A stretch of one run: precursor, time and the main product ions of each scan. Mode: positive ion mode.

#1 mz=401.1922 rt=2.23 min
m/z | 253.1178 | 167.0806 | 139.0867 | 399.2133 | 254.1217 | 87.0447 | 401.1945 | 149.0685 | 163.0842 | 193.0982 | 168.0856 | 207.1144 | 225.1253 | 223.1055 | 123.0540 | 137.0704 | 295.1646 | 163.0369 | 177.1035 | 313.1750 | 95.0588 | 191.0825 | 255.1229 | 121.0626 | 194.0820 | 339.1879 | 399.1609 | 183.1145
relative abundance | 100 | 47 | 15 | 12 | 11 | 9 | 8 | 8 | 7 | 6 | 6 | 5 | 5 | 5 | 5 | 5 | 4 | 4 | 3 | 3 | 3 | 3 | 3 | 3 | 3 | 3 | 2 | 2

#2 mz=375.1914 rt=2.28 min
m/z | 375.1912 | 211.1429 | 151.1218 | 123.0432 | 315.1691 | 163.0390 | 147.0429 | 313.1545 | 119.0482 | 373.1797 | 165.0538 | 164.0426 | 105.0696 | 212.1461 | 357.1462 | 316.1767 | 152.1269 | 95.0482 | 145.0308 | 273.0296 | 130.0625 | 135.0447 | 215.0530 | 198.1092 | 255.1507 | 185.1025 | 124.0455 | 148.0461
relative abundance | 100 | 68 | 39 | 23 | 20 | 14 | 12 | 10 | 9 | 9 | 8 | 6 | 5 | 5 | 4 | 3 | 3 | 3 | 3 | 3 | 3 | 3 | 2 | 2 | 2 | 2 | 2 | 2

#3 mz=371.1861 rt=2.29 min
m/z | 163.0380 | 211.1453 | 151.1239 | 136.0762 | 313.1575 | 315.1693 | 146.0609 | 105.0682 | 123.0452 | 185.0925 | 145.0277 | 157.1090 | 120.0814 | 285.1648 | 147.0417 | 135.0437 | 164.0408 | 233.0936 | 268.1335 | 257.1692 | 339.1904 | 177.0532 | 130.0484 | 188.0711 | 144.0814 | 267.1323 | 117.0327 | 232.1061
relative abundance | 100 | 48 | 29 | 23 | 23 | 17 | 17 | 16 | 14 | 14 | 13 | 13 | 12 | 11 | 9 | 9 | 8 | 8 | 8 | 8 | 7 | 7 | 7 | 6 | 6 | 6 | 6 | 6

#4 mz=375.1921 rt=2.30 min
m/z | 375.1917 | 211.1438 | 151.1224 | 123.0439 | 315.1720 | 163.0391 | 147.0423 | 165.0532 | 373.1756 | 119.0480 | 212.1472 | 313.1554 | 185.1069 | 316.1746 | 105.0697 | 357.1450 | 152.1256 | 135.0430 | 130.0636 | 314.1570 | 181.1326 | 297.1247 | 103.0531 | 167.0813 | 311.1701 | 95.0489 | 164.0404 | 166.0603
relative abundance | 100 | 69 | 48 | 29 | 25 | 15 | 12 | 12 | 11 | 11 | 10 | 6 | 5 | 5 | 5 | 4 | 4 | 3 | 3 | 3 | 3 | 3 | 3 | 3 | 3 | 2 | 2 | 2

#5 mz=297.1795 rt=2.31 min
m/z | 297.1805 | 237.1591 | 137.1065 | 136.0746 | 197.1273 | 238.1616 | 91.0539 | 136.1003 | 138.1086 | 267.1693 | 173.0754 | 137.0758 | 119.0474 | 167.1172 | 191.1534 | 151.1202 | 251.1000 | 233.0967 | 161.0711 | 239.1678 | 279.1680 | 150.0751 | 237.1100
relative abundance | 100 | 96 | 71 | 61 | 21 | 14 | 11 | 9 | 7 | 5 | 5 | 5 | 5 | 4 | 4 | 3 | 3 | 3 | 3 | 3 | 3 | 2 | 2

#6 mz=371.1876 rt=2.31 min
m/z | 163.0382 | 151.1232 | 211.1444 | 136.0749 | 146.0611 | 313.1554 | 315.1696 | 105.0707 | 123.0420 | 188.0701 | 147.0451 | 177.0551 | 185.0910 | 145.0269 | 285.1658 | 120.0799 | 119.0495 | 135.0408 | 339.1922 | 165.0534 | 257.1667 | 311.1710 | 250.1237 | 130.0481 | 164.0391 | 147.0755 | 255.1460 | 206.0970
relative abundance | 100 | 42 | 37 | 27 | 23 | 22 | 20 | 19 | 17 | 16 | 14 | 14 | 13 | 12 | 12 | 11 | 10 | 9 | 8 | 8 | 7 | 7 | 7 | 7 | 6 | 6 | 6 | 6

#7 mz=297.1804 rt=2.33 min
m/z | 237.1597 | 297.1803 | 137.1068 | 136.0759 | 197.1283 | 238.1612 | 136.0989 | 119.0500 | 138.1098 | 122.0840 | 198.1320 | 121.0757 | 267.1698 | 149.1046 | 233.0919 | 151.1227 | 91.0528 | 191.1535 | 195.1123 | 173.0715
relative abundance | 100 | 91 | 78 | 17 | 17 | 12 | 7 | 4 | 4 | 4 | 4 | 3 | 3 | 3 | 3 | 2 | 2 | 2 | 2 | 2

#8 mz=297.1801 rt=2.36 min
m/z | 237.1588 | 297.1808 | 137.1066 | 197.1279 | 238.1620 | 138.1105 | 136.1001 | 267.1693 | 136.0760 | 122.0833 | 173.0700 | 191.1528 | 151.1235 | 119.0501 | 198.1300
relative abundance | 100 | 83 | 71 | 19 | 11 | 8 | 6 | 4 | 4 | 4 | 3 | 3 | 2 | 2 | 2

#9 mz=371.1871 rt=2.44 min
m/z | 136.0752 | 120.0810 | 313.1551 | 257.1713 | 177.0561 | 157.1094 | 285.1660 | 130.0494 | 163.0393 | 240.1449 | 105.0706 | 145.0277 | 112.0880 | 84.0445 | 119.0472 | 185.1018 | 211.1443 | 115.0862 | 137.0787 | 198.1127 | 147.0689 | 188.0714 | 151.1239 | 146.0610 | 91.0558 | 140.0812 | 268.1373 | 249.0885
relative abundance | 100 | 52 | 52 | 39 | 39 | 36 | 34 | 29 | 27 | 27 | 25 | 24 | 21 | 18 | 16 | 15 | 13 | 10 | 10 | 9 | 9 | 9 | 8 | 8 | 8 | 8 | 8 | 8

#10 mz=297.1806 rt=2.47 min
m/z | 237.1593 | 297.1808 | 137.1068 | 197.1284 | 238.1621 | 138.1106 | 136.0987 | 267.1711 | 122.0831 | 167.1186 | 191.1552 | 121.0740
relative abundance | 100 | 88 | 76 | 19 | 12 | 8 | 7 | 6 | 4 | 3 | 2 | 2

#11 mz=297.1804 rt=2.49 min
m/z | 237.1590 | 297.1805 | 137.1069 | 197.1278 | 238.1617 | 136.0988 | 267.1710 | 138.1108 | 122.0828 | 198.1309 | 121.0746
relative abundance | 100 | 88 | 83 | 22 | 14 | 6 | 6 | 6 | 5 | 3 | 2

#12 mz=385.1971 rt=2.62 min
m/z | 385.1954 | 325.1748 | 367.1873 | 212.1281 | 307.1653 | 136.0749 | 271.1238 | 309.1812 | 265.1542 | 281.1539 | 120.0815 | 151.0838 | 368.1934 | 235.1446 | 211.1099 | 326.1774 | 148.0780 | 210.0738 | 89.0406 | 223.1475 | 150.0565 | 195.1106 | 111.0736 | 152.1100 | 182.0775
relative abundance | 100 | 28 | 22 | 22 | 12 | 10 | 9 | 9 | 9 | 8 | 7 | 7 | 7 | 7 | 6 | 6 | 6 | 6 | 5 | 5 | 5 | 5 | 4 | 4 | 4

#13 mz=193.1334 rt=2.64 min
m/z | 191.1536 | 164.1060 | 150.0911 | 193.1344 | 135.0439 | 135.0905 | 149.1091 | 82.0652 | 165.1120 | 91.0546 | 120.0768 | 163.1237 | 176.1059
relative abundance | 100 | 46 | 21 | 17 | 17 | 17 | 12 | 7 | 7 | 6 | 6 | 5 | 5

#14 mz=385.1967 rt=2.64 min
m/z | 385.1974 | 367.1842 | 212.1272 | 325.1753 | 307.1667 | 271.1284 | 309.1823 | 368.1857 | 265.1505 | 249.1569 | 326.1771 | 110.0701 | 129.1029 | 297.1432 | 144.0653 | 211.1069 | 136.0756 | 281.1493 | 221.0926 | 151.0847 | 163.0406 | 193.0940 | 108.0782 | 195.1115 | 295.1649 | 272.1260 | 310.1759
relative abundance | 100 | 27 | 23 | 19 | 15 | 9 | 8 | 8 | 7 | 7 | 6 | 6 | 6 | 6 | 6 | 5 | 5 | 4 | 4 | 4 | 4 | 4 | 4 | 4 | 4 | 3 | 3

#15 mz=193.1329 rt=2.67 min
m/z | 191.1545 | 164.1062 | 150.0892 | 149.1093 | 193.1316 | 135.0447 | 176.1061 | 82.0658 | 132.0799 | 159.0882 | 133.0778 | 148.1153 | 94.0655 | 136.1113 | 135.0921
relative abundance | 100 | 78 | 38 | 17 | 17 | 15 | 8 | 7 | 7 | 6 | 6 | 6 | 5 | 5 | 5

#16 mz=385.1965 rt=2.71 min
m/z | 385.1975 | 367.1869 | 325.1750 | 307.1662 | 309.1801 | 212.1286 | 368.1907 | 211.1079 | 281.1480 | 265.1523 | 193.0957 | 249.1555 | 326.1823 | 253.1171 | 110.0718 | 297.1417 | 156.0755 | 310.1845 | 223.1454 | 271.1268 | 151.0889 | 129.1048 | 308.1701 | 235.1485 | 215.1350 | 105.0690 | 192.0924 | 136.0737
relative abundance | 100 | 53 | 28 | 20 | 19 | 16 | 11 | 8 | 7 | 6 | 6 | 6 | 6 | 5 | 5 | 5 | 5 | 4 | 4 | 4 | 4 | 4 | 3 | 3 | 3 | 3 | 3 | 3

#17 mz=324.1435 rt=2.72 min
m/z | 246.1131 | 160.0760 | 247.1140 | 238.1156 | 218.1160 | 120.0773 | 130.0653 | 239.1253 | 167.0798 | 200.1036 | 129.1007 | 170.0986 | 91.0557 | 105.0703 | 144.0813 | 304.1778 | 193.1336 | 212.1317 | 195.0741 | 208.0865 | 253.1328 | 110.0711
relative abundance | 100 | 20 | 17 | 13 | 12 | 11 | 10 | 9 | 9 | 7 | 7 | 7 | 7 | 6 | 6 | 5 | 5 | 5 | 5 | 5 | 5 | 5

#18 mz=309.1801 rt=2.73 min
m/z | 309.1810 | 249.1587 | 265.1540 | 176.1281 | 150.0923 | 217.1357 | 246.1113 | 84.0806 | 267.1870 | 179.0842 | 128.0714 | 293.1505 | 250.1628 | 235.1462 | 163.0885 | 224.1421 | 251.1673 | 132.0846 | 266.1478 | 108.0805 | 247.1475 | 272.1324 | 153.1065 | 291.1717
relative abundance | 100 | 39 | 26 | 17 | 17 | 14 | 9 | 9 | 9 | 8 | 7 | 6 | 6 | 6 | 5 | 5 | 5 | 4 | 4 | 4 | 4 | 4 | 4 | 4

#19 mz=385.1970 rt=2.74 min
m/z | 385.1969 | 367.1859 | 307.1646 | 325.1746 | 309.1810 | 212.1266 | 249.1603 | 368.1880 | 265.1541 | 209.0929 | 308.1675 | 193.0981 | 326.1743 | 253.1180 | 211.1080 | 133.0773 | 297.1443 | 369.1934 | 181.0967 | 195.1143 | 310.1835 | 105.0708 | 355.1841 | 151.0861 | 235.1405 | 140.1011 | 223.1079 | 271.1196
relative abundance | 100 | 62 | 27 | 27 | 19 | 10 | 10 | 9 | 7 | 6 | 6 | 5 | 5 | 4 | 4 | 4 | 4 | 4 | 3 | 3 | 3 | 3 | 3 | 3 | 3 | 3 | 3 | 3

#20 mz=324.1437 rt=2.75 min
m/z | 246.1117 | 160.0752 | 218.1162 | 132.0795 | 247.1147 | 162.0916 | 120.0838 | 144.0796 | 130.0659 | 200.1055 | 238.1186 | 105.0692 | 176.1081 | 110.0717 | 188.0650 | 193.1299 | 174.0892 | 117.0688 | 172.0738 | 228.1033 | 186.0917 | 182.0961 | 170.0594 | 129.0995 | 133.0670 | 136.0702 | 129.0726 | 143.0573
relative abundance | 100 | 21 | 11 | 10 | 10 | 9 | 9 | 7 | 7 | 6 | 5 | 5 | 5 | 5 | 4 | 4 | 4 | 4 | 4 | 3 | 3 | 3 | 3 | 3 | 3 | 3 | 3 | 3

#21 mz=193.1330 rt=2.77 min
m/z | 150.0920 | 164.1067 | 191.1539 | 134.0594 | 181.0719 | 108.0800 | 193.1302 | 136.1111 | 149.1062 | 176.1059 | 164.0723 | 120.0810 | 106.0651 | 151.0939 | 107.0723 | 148.1102 | 122.0563 | 151.1199 | 82.0660 | 132.0794 | 138.0645 | 107.0487 | 165.1054 | 165.0741 | 135.0429 | 133.0822 | 134.0929
relative abundance | 100 | 73 | 65 | 46 | 29 | 27 | 25 | 17 | 15 | 15 | 14 | 14 | 14 | 13 | 12 | 10 | 10 | 10 | 9 | 8 | 7 | 7 | 7 | 5 | 4 | 4 | 4

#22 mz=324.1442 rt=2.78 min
m/z | 246.1112 | 160.0763 | 247.1156 | 218.1166 | 132.0791 | 162.0913 | 130.0626 | 120.0784 | 91.0547 | 144.0811 | 105.0698 | 200.1076 | 176.1043 | 143.0581 | 182.0950 | 174.0914 | 103.0548 | 202.0858 | 156.0801 | 188.0670 | 172.0721 | 119.0738
relative abundance | 100 | 16 | 10 | 10 | 7 | 6 | 5 | 5 | 4 | 4 | 4 | 3 | 3 | 3 | 3 | 3 | 3 | 3 | 2 | 2 | 2 | 2

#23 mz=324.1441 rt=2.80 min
m/z | 246.1118 | 160.0748 | 247.1150 | 218.1162 | 162.0912 | 132.0806 | 130.0653 | 144.0792 | 120.0796 | 200.1055 | 105.0696 | 188.0678 | 186.0922 | 91.0544 | 143.0577 | 146.0961 | 182.0940 | 174.0909 | 172.0743 | 176.1056 | 228.1019 | 248.1172 | 142.0641 | 131.0486 | 219.1214 | 292.1181
relative abundance | 100 | 24 | 13 | 12 | 10 | 9 | 6 | 6 | 6 | 5 | 5 | 4 | 4 | 4 | 4 | 3 | 3 | 3 | 3 | 3 | 2 | 2 | 2 | 2 | 2 | 2

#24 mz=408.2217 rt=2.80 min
m/z | 265.1911 | 134.0445 | 266.1934 | 327.2158 | 195.1126 | 86.0954 | 361.1760 | 197.1035 | 191.0661 | 254.1252 | 215.1165 | 314.1987 | 222.1332 | 198.1150 | 214.1254 | 230.1367 | 373.1798 | 356.2374 | 384.2283 | 164.1092 | 241.1152 | 299.2174 | 136.0750 | 325.1605 | 248.1608 | 323.1953 | 152.0753 | 208.1208
relative abundance | 100 | 49 | 21 | 17 | 14 | 14 | 13 | 12 | 11 | 10 | 10 | 9 | 8 | 8 | 8 | 8 | 8 | 7 | 7 | 6 | 6 | 6 | 6 | 6 | 6 | 6 | 6 | 6

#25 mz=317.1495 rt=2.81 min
m/z | 257.1280 | 317.1490 | 170.0806 | 109.0752 | 184.0988 | 258.1331 | 185.1064 | 169.0972 | 107.0499 | 103.0520 | 131.0488 | 287.1373 | 171.0880 | 315.1339 | 183.0930 | 110.0712 | 84.0813 | 243.1147 | 197.0991 | 79.0541 | 149.0588 | 211.1200 | 105.0335 | 139.0875 | 259.1344 | 86.0958 | 108.0645 | 129.1024
relative abundance | 100 | 97 | 27 | 17 | 14 | 14 | 14 | 13 | 9 | 8 | 6 | 6 | 5 | 4 | 4 | 4 | 4 | 4 | 3 | 3 | 3 | 3 | 3 | 3 | 3 | 2 | 2 | 2

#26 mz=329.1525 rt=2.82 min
m/z | 329.1519 | 133.0312 | 197.1276 | 137.1060 | 269.1310 | 151.1234 | 327.1902 | 251.1733 | 270.1317 | 120.0799 | 167.1164 | 198.1286 | 179.1189 | 309.1769 | 281.1828 | 105.0363 | 313.1598 | 110.0702 | 151.0869 | 311.1898 | 138.1063 | 144.0772 | 281.1460 | 217.1133 | 239.1071 | 267.1737 | 129.1006 | 105.0009
relative abundance | 100 | 76 | 54 | 50 | 39 | 17 | 15 | 12 | 10 | 9 | 9 | 8 | 7 | 6 | 6 | 6 | 5 | 5 | 5 | 5 | 4 | 4 | 4 | 4 | 4 | 4 | 4 | 4

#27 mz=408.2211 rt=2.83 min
m/z | 265.1887 | 361.1788 | 266.1919 | 134.0432 | 195.1113 | 191.0659 | 405.1972 | 164.1053 | 253.1205 | 254.1240 | 173.0704 | 362.1769 | 230.1380 | 177.0585 | 212.1381 | 196.1169 | 120.0828 | 86.0953 | 172.1091 | 373.1732 | 214.1358 | 314.1915 | 144.0796 | 215.1160 | 391.2184 | 193.1028 | 153.0656 | 255.1178
relative abundance | 100 | 23 | 16 | 16 | 10 | 10 | 9 | 9 | 8 | 8 | 8 | 7 | 7 | 7 | 7 | 7 | 7 | 6 | 6 | 6 | 6 | 6 | 6 | 6 | 6 | 6 | 6 | 6

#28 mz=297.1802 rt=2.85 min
m/z | 297.1802 | 137.1067 | 237.1590 | 197.1280 | 238.1626 | 138.1101 | 120.0805 | 136.0990 | 251.1021 | 121.0758 | 173.0699 | 122.0830 | 167.1174 | 198.1293 | 145.0747 | 149.0707 | 205.0958
relative abundance | 100 | 77 | 67 | 23 | 8 | 6 | 4 | 4 | 4 | 3 | 3 | 3 | 3 | 2 | 2 | 2 | 2

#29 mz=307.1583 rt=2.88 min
m/z | 120.0805 | 136.0747 | 157.1084 | 257.1705 | 174.1335 | 112.0864 | 285.1635 | 165.0534 | 217.1329 | 123.0435 | 119.0486 | 115.0869 | 91.0545 | 147.0441 | 265.1540 | 121.0831 | 263.1386 | 70.0653 | 103.0534 | 240.1466 | 209.0916 | 150.0957 | 181.1003 | 98.0627 | 175.0864 | 164.0736 | 148.0774 | 198.1257
relative abundance | 100 | 70 | 39 | 29 | 25 | 25 | 22 | 16 | 15 | 15 | 15 | 14 | 13 | 12 | 12 | 11 | 11 | 11 | 10 | 9 | 8 | 8 | 8 | 7 | 7 | 7 | 7 | 6

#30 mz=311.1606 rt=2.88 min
m/z | 217.1327 | 263.1377 | 265.1541 | 150.0900 | 311.1620 | 148.0749 | 235.1434 | 164.0700 | 219.1487 | 163.0877 | 170.0806 | 209.0905 | 180.0895 | 134.0966 | 137.1083 | 247.1434 | 138.0912 | 162.0923 | 164.0932 | 132.0781 | 136.0717 | 145.0764 | 175.0871 | 309.1784 | 210.0965 | 166.0840 | 133.0756 | 266.1588
relative abundance | 100 | 65 | 58 | 54 | 42 | 33 | 28 | 22 | 19 | 17 | 15 | 15 | 14 | 14 | 13 | 13 | 12 | 12 | 12 | 12 | 11 | 11 | 11 | 11 | 11 | 10 | 9 | 9

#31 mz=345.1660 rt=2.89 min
m/z | 186.0749 | 168.0641 | 170.0809 | 283.1411 | 128.0356 | 84.0806 | 129.0994 | 150.0541 | 343.1638 | 136.0747 | 140.0683 | 130.0641 | 86.0966 | 126.0554 | 212.1283 | 124.0394 | 327.1537 | 235.1455 | 110.0738 | 156.0739 | 292.1808 | 122.0528 | 70.0651 | 144.0825 | 167.0817 | 187.0801 | 343.2316 | 121.0638
relative abundance | 100 | 42 | 39 | 16 | 14 | 14 | 13 | 12 | 10 | 10 | 10 | 9 | 9 | 9 | 8 | 8 | 7 | 7 | 7 | 6 | 6 | 6 | 6 | 6 | 6 | 6 | 6 | 5

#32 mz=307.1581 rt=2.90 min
m/z | 120.0804 | 136.0751 | 157.1089 | 257.1709 | 285.1656 | 112.0876 | 174.1337 | 119.0479 | 115.0862 | 123.0450 | 70.0652 | 121.0812 | 165.0549 | 217.1329 | 91.0536 | 103.0549 | 263.1367 | 147.0430 | 98.0625 | 140.0805 | 181.0966 | 240.1446 | 150.0899 | 164.0736 | 137.0779 | 148.0747 | 265.1558 | 84.0462
relative abundance | 100 | 62 | 33 | 27 | 18 | 17 | 14 | 14 | 13 | 13 | 12 | 11 | 11 | 11 | 9 | 9 | 8 | 8 | 8 | 7 | 7 | 6 | 6 | 6 | 5 | 5 | 5 | 5

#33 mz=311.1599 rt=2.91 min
m/z | 217.1329 | 265.1544 | 263.1391 | 150.0903 | 235.1441 | 311.1579 | 164.0699 | 134.0961 | 148.0749 | 219.1476 | 209.0927 | 137.1073 | 180.0909 | 163.0863 | 145.0752 | 247.1443 | 266.1570 | 132.0790 | 138.0903 | 164.0939 | 210.1006 | 212.0916 | 218.1350 | 98.0602 | 181.1294 | 206.1071 | 136.0751 | 162.0903
relative abundance | 100 | 69 | 62 | 43 | 38 | 37 | 31 | 31 | 29 | 26 | 23 | 19 | 19 | 16 | 16 | 16 | 15 | 13 | 13 | 13 | 13 | 11 | 11 | 10 | 10 | 10 | 9 | 9

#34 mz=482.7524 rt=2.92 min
m/z | 244.1294 | 147.0764 | 136.0751 | 70.0659 | 227.1066 | 377.2172 | 181.0981 | 84.0811 | 130.0504 | 308.1608 | 238.1208 | 233.1255 | 209.1284 | 480.2337 | 255.1312 | 153.1028 | 228.1149 | 280.1678 | 332.1724 | 278.1512 | 443.2344 | 129.1027 | 326.1705 | 407.2342 | 210.1096 | 480.2022 | 246.1166 | 183.1505
relative abundance | 100 | 35 | 30 | 18 | 15 | 15 | 15 | 13 | 13 | 13 | 11 | 11 | 11 | 11 | 10 | 9 | 9 | 8 | 8 | 8 | 8 | 8 | 8 | 8 | 8 | 7 | 7 | 7

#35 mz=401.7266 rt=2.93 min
m/z | 244.1287 | 147.0756 | 136.0747 | 299.2080 | 129.1020 | 130.0494 | 84.0809 | 181.1327 | 233.1276 | 70.0661 | 281.1965 | 227.1023 | 183.1488 | 182.1298 | 261.1217 | 155.1164 | 271.2124 | 200.1389 | 396.2600 | 183.1126 | 282.1815 | 172.1433 | 247.1436 | 245.1318 | 300.2106 | 264.1691 | 219.1476 | 269.1967
relative abundance | 100 | 91 | 67 | 62 | 58 | 48 | 45 | 42 | 42 | 35 | 31 | 24 | 22 | 20 | 19 | 18 | 18 | 18 | 16 | 16 | 16 | 14 | 13 | 12 | 11 | 11 | 9 | 9

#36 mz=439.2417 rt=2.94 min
m/z | 136.0761 | 230.1120 | 129.1024 | 235.1432 | 317.1463 | 186.1224 | 386.2371 | 133.0615 | 70.0649 | 185.0905 | 137.0774 | 72.0808 | 437.1865 | 213.0865 | 130.1019 | 84.0804 | 255.1472 | 299.2093 | 419.1855 | 436.2144 | 128.0729 | 231.1151 | 249.1610 | 263.1298 | 387.2416 | 116.0711 | 292.1213 | 119.0528
relative abundance | 100 | 37 | 24 | 14 | 14 | 12 | 11 | 7 | 7 | 6 | 6 | 5 | 5 | 5 | 5 | 5 | 5 | 5 | 5 | 5 | 5 | 5 | 4 | 4 | 4 | 4 | 4 | 4

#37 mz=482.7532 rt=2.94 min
m/z | 244.1289 | 147.0766 | 70.0673 | 136.0745 | 130.0482 | 377.2185 | 212.0911 | 227.0995 | 233.1255 | 245.1294 | 251.0999 | 425.2386 | 480.2090 | 181.0957 | 255.1328 | 308.1571 | 221.0931 | 251.1388 | 407.2279 | 280.1658 | 84.0804 | 443.2426 | 237.1233 | 246.1322 | 153.0995 | 207.1128 | 128.0705 | 129.1006
relative abundance | 100 | 42 | 17 | 16 | 15 | 15 | 15 | 13 | 13 | 12 | 12 | 11 | 11 | 10 | 10 | 10 | 9 | 9 | 9 | 9 | 9 | 8 | 8 | 8 | 7 | 7 | 7 | 7

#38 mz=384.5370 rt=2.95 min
m/z | 270.1490 | 341.2219 | 367.1854 | 110.0713 | 307.1644 | 184.1113 | 155.0926 | 266.1237 | 309.1797 | 342.2269 | 89.0432 | 255.1248 | 235.1189 | 325.1791 | 363.1765 | 368.1917 | 237.1247 | 249.0983 | 259.1346 | 193.1329 | 255.1869 | 207.1230 | 271.1478 | 315.1559 | 193.0973 | 323.1949 | 169.0885 | 101.0697
relative abundance | 100 | 96 | 94 | 68 | 38 | 36 | 33 | 30 | 27 | 24 | 21 | 21 | 20 | 19 | 16 | 16 | 15 | 13 | 13 | 12 | 12 | 12 | 12 | 11 | 11 | 10 | 9 | 9

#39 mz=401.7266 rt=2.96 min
m/z | 244.1288 | 147.0758 | 136.0753 | 129.1017 | 299.2073 | 130.0493 | 84.0811 | 181.1330 | 233.1280 | 70.0659 | 281.1963 | 227.1024 | 200.1388 | 183.1483 | 261.1218 | 282.1822 | 182.1295 | 396.2599 | 155.1180 | 271.2119 | 245.1316 | 183.1128 | 247.1443 | 264.1696 | 300.2096 | 197.1272 | 172.1428 | 280.1658
relative abundance | 100 | 90 | 81 | 67 | 62 | 57 | 51 | 49 | 47 | 44 | 37 | 26 | 22 | 22 | 20 | 20 | 19 | 19 | 18 | 15 | 14 | 14 | 13 | 13 | 11 | 10 | 10 | 10

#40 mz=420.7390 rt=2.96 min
m/z | 419.1808 | 157.1331 | 129.1017 | 86.0962 | 217.1180 | 84.0806 | 70.0667 | 407.1803 | 359.1592 | 226.1542 | 163.0374 | 401.1696 | 361.1747 | 341.1487 | 226.1147 | 198.1112 | 185.1284 | 181.0627 | 102.0542 | 227.1135 | 299.1367 | 158.1350 | 136.0752 | 152.1428 | 389.1806 | 132.0756 | 203.1007 | 257.1964
relative abundance | 100 | 73 | 66 | 48 | 37 | 23 | 23 | 23 | 21 | 20 | 19 | 15 | 15 | 14 | 12 | 10 | 9 | 9 | 8 | 8 | 7 | 7 | 7 | 7 | 7 | 7 | 7 | 7

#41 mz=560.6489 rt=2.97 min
m/z | 217.1181 | 157.1331 | 86.0965 | 129.1028 | 226.1543 | 185.1287 | 70.0670 | 158.1367 | 218.1232 | 519.2861 | 84.0803 | 244.1263 | 231.0978 | 501.2808 | 468.7705 | 499.6095 | 535.2834 | 510.2867 | 499.2738 | 501.7830 | 450.2612 | 203.1005 | 469.2729 | 198.1104 | 199.1076 | 215.1386 | 323.2096 | 185.0919
relative abundance | 100 | 69 | 27 | 21 | 12 | 10 | 10 | 9 | 9 | 7 | 6 | 6 | 6 | 6 | 5 | 5 | 5 | 5 | 4 | 4 | 4 | 4 | 4 | 4 | 4 | 3 | 3 | 3

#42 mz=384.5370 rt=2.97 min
m/z | 341.2225 | 270.1484 | 184.1115 | 367.1869 | 342.2244 | 255.1253 | 110.0710 | 271.1515 | 89.0426 | 266.1251 | 307.1661 | 255.1847 | 155.0933 | 169.0867 | 309.1830 | 259.1341 | 363.1768 | 249.0976 | 323.1945 | 235.1176 | 217.1192 | 269.1147 | 325.1763 | 185.1145 | 193.0990 | 105.0705 | 193.1343 | 237.1276
relative abundance | 100 | 79 | 33 | 28 | 22 | 20 | 20 | 14 | 13 | 12 | 11 | 8 | 8 | 7 | 7 | 6 | 6 | 5 | 5 | 4 | 4 | 4 | 4 | 3 | 3 | 3 | 3 | 3

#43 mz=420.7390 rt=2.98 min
m/z | 129.1021 | 419.1826 | 157.1333 | 86.0966 | 217.1185 | 70.0662 | 84.0808 | 361.1752 | 359.1591 | 163.0397 | 401.1707 | 407.1791 | 226.1556 | 181.0601 | 341.1472 | 343.1658 | 226.1173 | 158.1352 | 203.1042 | 121.0654 | 185.1288 | 199.0713 | 198.1096 | 152.1439 | 167.1164 | 226.0817 | 130.0513 | 257.1964
relative abundance | 100 | 86 | 78 | 58 | 43 | 36 | 35 | 29 | 28 | 24 | 23 | 23 | 20 | 15 | 14 | 13 | 13 | 11 | 11 | 10 | 10 | 10 | 9 | 9 | 9 | 9 | 9 | 8

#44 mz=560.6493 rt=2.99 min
m/z | 217.1178 | 157.1329 | 129.1024 | 86.0964 | 70.0660 | 218.1224 | 185.1292 | 468.7694 | 519.7917 | 226.1534 | 519.2860 | 158.1352 | 535.7934 | 231.0974 | 535.2843 | 499.2780 | 451.3049 | 195.1141 | 501.7787 | 199.1089 | 469.2684 | 197.1290 | 323.2107 | 450.2560 | 526.7855 | 198.1172 | 167.1185 | 226.1176
relative abundance | 100 | 62 | 25 | 18 | 14 | 11 | 10 | 9 | 9 | 9 | 8 | 7 | 7 | 7 | 7 | 6 | 5 | 5 | 5 | 5 | 5 | 5 | 5 | 5 | 4 | 4 | 4 | 4

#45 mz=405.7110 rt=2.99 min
m/z | 136.0753 | 244.1288 | 129.1015 | 147.0770 | 147.0444 | 181.0966 | 240.1333 | 119.0485 | 130.0491 | 137.0787 | 239.1494 | 245.1314 | 227.1035 | 120.0800 | 84.0814 | 91.0546 | 70.0663 | 140.1056 | 304.1660 | 212.1268 | 222.1244 | 391.1981 | 369.1906 | 215.1160 | 258.1609 | 231.1481 | 241.1377 | 387.2011
relative abundance | 100 | 42 | 24 | 17 | 15 | 13 | 12 | 12 | 12 | 11 | 9 | 8 | 8 | 8 | 7 | 7 | 6 | 6 | 5 | 5 | 5 | 4 | 4 | 4 | 4 | 3 | 3 | 3

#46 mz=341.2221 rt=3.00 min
m/z | 341.2182 | 270.1479 | 297.1802 | 184.1115 | 255.1267 | 132.0812 | 242.1269 | 129.1010 | 251.1739 | 169.0877 | 198.1133 | 271.1509 | 146.0593 | 196.1190 | 110.0689 | 255.1837 | 178.0837 | 295.2022 | 120.0797 | 281.1887 | 241.1180 | 133.0885 | 84.0812 | 149.0630 | 339.1983 | 195.1130 | 164.0747 | 209.1328
relative abundance | 100 | 87 | 76 | 36 | 27 | 25 | 19 | 17 | 17 | 16 | 16 | 15 | 14 | 13 | 12 | 11 | 10 | 10 | 9 | 8 | 8 | 7 | 7 | 7 | 7 | 7 | 6 | 6

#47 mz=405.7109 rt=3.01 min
m/z | 136.0751 | 244.1288 | 129.1017 | 147.0757 | 119.0490 | 137.0784 | 239.1514 | 91.0537 | 147.0433 | 120.0803 | 240.1343 | 130.0495 | 227.1020 | 181.0963 | 245.1303 | 84.0817 | 140.1070 | 369.1910 | 387.2029 | 304.1661 | 391.1988 | 70.0653 | 105.0698 | 222.1223 | 258.1596 | 257.1589 | 148.0782 | 292.1270
relative abundance | 100 | 36 | 24 | 17 | 14 | 12 | 10 | 10 | 10 | 9 | 9 | 8 | 8 | 8 | 7 | 5 | 5 | 5 | 4 | 4 | 3 | 3 | 3 | 3 | 3 | 3 | 3 | 3

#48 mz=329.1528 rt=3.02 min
m/z | 329.1523 | 269.1315 | 271.1430 | 185.1074 | 169.0791 | 121.0755 | 229.1001 | 221.1277 | 245.1286 | 270.1344 | 223.1260 | 281.1474 | 272.1463 | 299.1421 | 257.1290 | 181.0937 | 301.1529 | 186.1101 | 283.1438 | 108.0674 | 267.1353 | 170.0816 | 122.0797 | 168.0908 | 199.0894 | 253.1270 | 327.1880 | 222.1335
relative abundance | 100 | 85 | 73 | 43 | 30 | 16 | 14 | 12 | 12 | 11 | 9 | 8 | 7 | 6 | 6 | 3 | 3 | 3 | 3 | 3 | 3 | 2 | 2 | 2 | 2 | 2 | 2 | 2

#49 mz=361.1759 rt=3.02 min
m/z | 361.1760 | 301.1548 | 201.1014 | 302.1565 | 261.1226 | 228.1094 | 343.1857 | 200.0957 | 297.1800 | 202.1052 | 167.0803 | 331.1702 | 262.1266 | 211.1054 | 214.0842 | 129.1022 | 298.1833 | 267.1339 | 229.1132 | 182.0809 | 107.0519 | 344.1871 | 110.0706 | 137.0698 | 303.1605
relative abundance | 100 | 82 | 49 | 13 | 10 | 7 | 6 | 5 | 5 | 5 | 3 | 3 | 3 | 3 | 3 | 2 | 2 | 2 | 2 | 2 | 2 | 2 | 2 | 2 | 2

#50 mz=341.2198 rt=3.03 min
m/z | 297.1805 | 242.1260 | 251.1750 | 196.1199 | 298.1833 | 197.1272 | 153.0648 | 195.1112 | 241.1183 | 212.1147 | 198.1117 | 142.0743 | 198.1362 | 199.0703 | 149.1060 | 165.1025 | 252.1803 | 177.1028 | 223.1055 | 166.1107 | 270.1514
relative abundance | 100 | 28 | 17 | 14 | 10 | 9 | 7 | 7 | 5 | 5 | 4 | 3 | 2 | 2 | 2 | 2 | 2 | 2 | 2 | 2 | 2

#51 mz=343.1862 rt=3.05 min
m/z | 297.1805 | 242.1253 | 251.1750 | 298.1835 | 196.1205 | 197.1277 | 153.0652 | 241.1176 | 195.1112 | 212.1142 | 343.1861 | 198.1119 | 243.1295 | 177.1015 | 223.1073 | 142.0732 | 198.1331 | 199.0724 | 205.1691 | 233.1643
relative abundance | 100 | 25 | 16 | 13 | 13 | 9 | 9 | 7 | 7 | 5 | 4 | 3 | 3 | 3 | 3 | 3 | 2 | 2 | 2 | 2

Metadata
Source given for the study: food metagenome
Mass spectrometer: maXis
Method: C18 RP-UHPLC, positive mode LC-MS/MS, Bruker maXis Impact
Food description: potato puree
Material: White_potato_from_fresh_mashed_made_with_milk
Extract: ethanol
Study: GFOP - Food - Plate22 grain complex
Repository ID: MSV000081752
